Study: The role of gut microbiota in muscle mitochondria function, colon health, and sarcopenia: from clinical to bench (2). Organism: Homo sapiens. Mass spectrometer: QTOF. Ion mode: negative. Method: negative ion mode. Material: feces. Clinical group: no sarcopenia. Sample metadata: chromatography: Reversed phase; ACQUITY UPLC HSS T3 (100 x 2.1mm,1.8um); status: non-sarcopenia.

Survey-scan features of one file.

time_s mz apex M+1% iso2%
518 271.227 1.4e3 - -
518 377.232 7.0e2 - -
518 227.120 3.4e2 - -
518 509.339 1.1e3 - -
519 311.179 1.0e3 - -
520 197.906 8.6e2 - -
520 331.203 3.1e2 - -
521 255.232 1.2e3 - -
521 905.559 1.2e3 49 -
521 537.254 1.3e3 25 -
522 311.222 9.7e2 - -
522 908.530 3.7e2 - -
522 510.235 3.6e2 - -
522 429.240 4.7e2 - -
523 114.949 3.5e2 - -
523 219.845 3.2e2 - -
524 60.988 2.8e2 - -
524 556.347 2.6e2 - -
525 213.186 3.2e2 - -
526 554.343 6.8e2 - -
526 270.974 2.7e2 - -
526 557.318 4.3e2 - -
526 204.970 3.4e2 - -
526 612.893 3.0e2 - -
527 201.025 6.2e2 - -
527 212.910 3.4e2 - -
527 197.190 4.5e2 - -
528 101.925 3.5e2 - -
529 211.946 4.4e2 - -
529 257.819 3.2e2 - -
529 138.019 2.7e2 - -
529 373.273 8.0e2 - -
529 622.300 3.6e2 - -
530 239.067 1.4e3 - -
530 172.884 2.9e2 - -
531 226.977 3.4e2 - -
531 933.480 6.1e2 - -
531 556.181 4.4e2 - -
531 60.988 3.5e2 - -
532 911.498 7.0e2 51 -
532 469.279 4.7e2 - -
532 445.235 1.4e3 30 40
532 553.213 2.9e2 - -
533 540.223 1.2e3 32 -
533 458.248 9.3e2 - -
533 331.203 6.3e2 - -
533 934.483 3.5e2 - -
534 577.151 3.1e2 - -
534 555.170 8.4e2 - -
535 478.231 4.6e2 - -
535 170.888 3.9e2 - -
536 212.910 4.3e2 - -
536 210.949 3.1e2 - -
536 211.000 3.6e2 - -
536 138.019 2.9e2 - -
537 211.946 3.8e2 - -
537 449.266 3.6e2 - -
537 476.285 8.6e2 - -
537 355.263 4.3e2 - -
537 770.861 3.4e2 - -
538 185.154 1.1e3 - -
540 160.936 3.9e2 - -
540 556.346 2.9e2 - -
540 311.222 4.3e2 - -
541 293.211 4.4e2 - -
541 234.819 3.3e2 - -
542 436.282 1.1e3 - -
542 101.925 6.2e2 - -
542 82.954 3.3e2 - -
543 345.243 9.2e2 - -
543 458.275 9.3e2 - -
544 455.300 1.5e3 26 -
544 431.255 1.2e3 38 42
544 466.294 6.3e2 - -
544 269.211 7.0e2 - -
544 255.196 4.7e2 - -
544 429.296 3.3e2 - -
546 333.219 5.8e2 - -
546 257.212 1.3e3 - -
549 247.169 5.0e2 - -
549 218.876 2.8e2 - -
550 411.274 1.1e3 - -
550 533.292 3.5e2 - -
551 431.255 3.2e2 - -
551 199.902 2.6e2 - -
551 211.946 3.5e2 - -
551 210.950 3.5e2 - -
551 143.991 3.4e2 - -
551 455.299 3.3e2 - -
552 101.002 4.4e2 - -
553 770.861 3.7e2 - -
553 194.989 3.1e2 - -
553 201.802 3.2e2 - -
554 379.245 5.6e2 - -
555 382.219 7.3e2 - -
555 466.293 4.0e2 - -
555 355.201 3.3e2 - -
555 146.966 1.4e3 - -
555 185.117 4.7e2 - -
555 482.251 4.4e2 - -
